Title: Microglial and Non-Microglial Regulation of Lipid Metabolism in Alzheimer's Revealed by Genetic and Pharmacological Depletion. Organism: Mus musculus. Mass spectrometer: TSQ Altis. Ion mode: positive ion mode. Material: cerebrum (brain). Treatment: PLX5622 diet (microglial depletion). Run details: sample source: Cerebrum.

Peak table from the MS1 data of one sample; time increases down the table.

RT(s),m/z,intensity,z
27,872.5,2.9e6,1
50,732.5,5.8e6,-
50,874.5,1.9e6,1
50,716.4,1.8e6,1
50,893.6,1.5e6,1
50,895.5,1.4e6,-
50,896.5,1.3e6,-
50,876.6,1.3e6,-
50,888.6,1.3e6,1
50,878.6,1.2e6,-
50,887.6,1.2e6,-
50,886.6,1.1e6,-
50,929.6,1.1e6,-
50,881.6,1.0e6,1
50,900.6,9.9e5,-
50,880.5,8.5e5,-
51,762.6,5.4e6,-
51,701.5,3.1e6,1
51,750.5,2.6e6,-
51,705.5,2.6e6,1
51,722.5,2.6e6,-
51,777.6,1.8e6,-
51,685.4,1.6e6,-
51,721.4,1.6e6,-
51,711.5,1.5e6,1
51,699.5,1.5e6,-
51,718.4,1.3e6,-
51,704.5,1.3e6,-
51,707.5,1.1e6,-
51,684.5,6.0e5,-
52,935.1,3.2e5,-
53,890.2,4.0e5,-
54,525.1,2.5e6,-
54,950.1,2.8e5,-
55,700.2,1.1e6,-
55,914.9,8.1e5,-
55,666.0,4.4e5,-
55,556.7,3.1e5,-
55,895.1,2.8e5,-
56,824.1,5.4e5,1
56,650.1,4.4e5,-
56,955.8,2.9e5,-
57,720.5,8.1e5,-
57,603.8,3.0e5,-
57,994.3,2.7e5,-
58,867.6,7.0e5,-
58,644.9,4.4e5,-
58,588.2,4.3e5,-
58,956.8,4.1e5,-
58,660.6,2.8e5,-
58,875.0,2.6e5,-
59,671.9,3.0e5,-
59,647.4,2.9e5,-
59,656.6,2.7e5,-
60,920.6,3.9e5,-
60,610.1,3.8e5,-
60,637.8,3.6e5,-
60,627.1,2.8e5,-
60,612.1,2.7e5,-
60,953.2,2.7e5,-
301,730.2,5.8e5,-
301,916.1,2.7e5,-
303,827.1,3.6e5,-
305,710.9,7.8e5,-
305,750.7,9.0e5,-
305,927.2,2.6e5,-
307,717.7,3.8e5,-
307,891.6,2.8e5,-
308,641.0,2.6e5,-
309,687.9,3.5e5,-
309,859.8,3.4e5,-
309,942.1,2.9e5,1
309,963.1,2.6e5,-
310,880.0,3.0e5,-
310,719.0,3.0e5,-
310,928.6,2.8e5,-
310,619.2,2.8e5,-
310,969.2,2.7e5,-
310,894.2,2.6e5,-
312,896.0,3.2e5,-
312,976.4,2.7e5,-
312,911.1,2.6e5,-
313,690.7,3.2e5,-
314,826.3,3.5e5,-
314,661.3,2.7e5,-
315,613.7,2.6e5,-
316,896.5,4.0e5,-
316,870.3,3.4e5,-
316,978.7,2.7e5,-
317,732.9,3.4e5,-
317,929.6,2.6e5,-
317,963.9,2.5e5,-
318,716.9,3.2e5,-
318,998.3,3.1e5,-
318,938.6,2.6e5,-
319,677.1,2.9e5,-
319,914.1,2.8e5,-
319,714.7,2.6e5,-
319,875.1,2.5e5,-
320,970.3,2.6e5,-
321,930.6,2.9e5,-
321,686.8,3.0e5,-
322,845.8,4.2e5,-
322,877.8,3.2e5,-
322,859.3,2.6e5,-
323,914.5,4.1e5,-
323,689.7,3.3e5,-
323,889.2,2.7e5,-
324,897.3,4.6e5,-
324,989.1,2.6e5,-
325,876.1,3.2e5,-
325,997.6,2.7e5,-
325,705.9,3.0e5,-
325,867.3,2.7e5,-
326,827.3,4.0e5,-
326,860.0,3.3e5,-
326,919.4,2.6e5,-
328,667.1,2.9e5,-
328,970.0,2.6e5,-
328,952.7,2.6e5,-
328,876.9,2.6e5,-
329,913.9,5.6e5,-
329,717.4,3.9e5,-
329,691.6,3.0e5,-
329,745.3,4.0e5,-
329,888.5,3.7e5,-
330,940.7,3.3e5,-
330,613.5,3.0e5,-
330,936.5,2.7e5,-
330,647.1,2.6e5,-
331,631.7,4.3e5,-
332,732.8,4.5e5,-
332,862.3,3.5e5,-
332,971.4,2.8e5,-
332,979.8,2.6e5,-
333,964.7,2.6e5,-
333,943.1,2.7e5,-
333,973.4,2.7e5,-
334,750.8,4.8e5,-
334,892.6,3.4e5,-
334,865.8,2.9e5,-
334,677.6,2.9e5,1
334,924.8,2.7e5,-
334,895.9,2.7e5,-
334,921.7,2.6e5,-
335,847.0,3.2e5,-
336,978.5,2.7e5,1
336,952.4,2.7e5,-
337,943.5,3.0e5,-
337,906.1,2.9e5,-
337,715.1,2.8e5,-
337,916.3,3.8e5,-
337,868.5,3.4e5,-
337,875.2,2.9e5,-
337,920.7,2.9e5,-
337,667.8,2.6e5,-
337,719.9,2.6e5,-
338,870.9,3.2e5,-
338,603.7,3.1e5,-
338,689.7,2.8e5,-
339,651.2,4.3e5,-
339,915.3,3.5e5,-
339,884.1,3.5e5,-
339,686.6,2.6e5,-
340,690.6,3.1e5,-
340,966.9,2.7e5,1
340,912.1,2.6e5,-
341,688.0,3.8e5,-
341,613.3,2.8e5,-
341,992.0,2.7e5,-
341,985.0,2.7e5,-
341,903.3,2.5e5,-
341,886.6,3.6e5,-
341,633.5,2.9e5,-
341,627.0,2.9e5,-
341,965.8,2.6e5,-
342,930.1,2.9e5,-
342,945.6,2.8e5,-
342,949.7,2.6e5,-
343,667.1,2.6e5,-
343,969.6,2.6e5,-
344,746.3,1.1e6,-
344,690.8,2.8e5,-
344,934.6,2.6e5,-
344,942.0,2.6e5,-
345,982.7,3.0e5,-
345,890.9,2.8e5,-
345,658.4,2.6e5,-
345,902.4,2.6e5,-
346,718.9,2.9e5,-
346,971.6,2.7e5,-
346,925.4,2.6e5,-
346,663.0,2.6e5,-
347,717.4,4.2e5,-
347,895.4,3.5e5,-
347,947.7,2.8e5,-
347,713.0,2.7e5,-
347,872.8,2.6e5,-
348,950.7,3.0e5,-
348,677.7,2.9e5,-
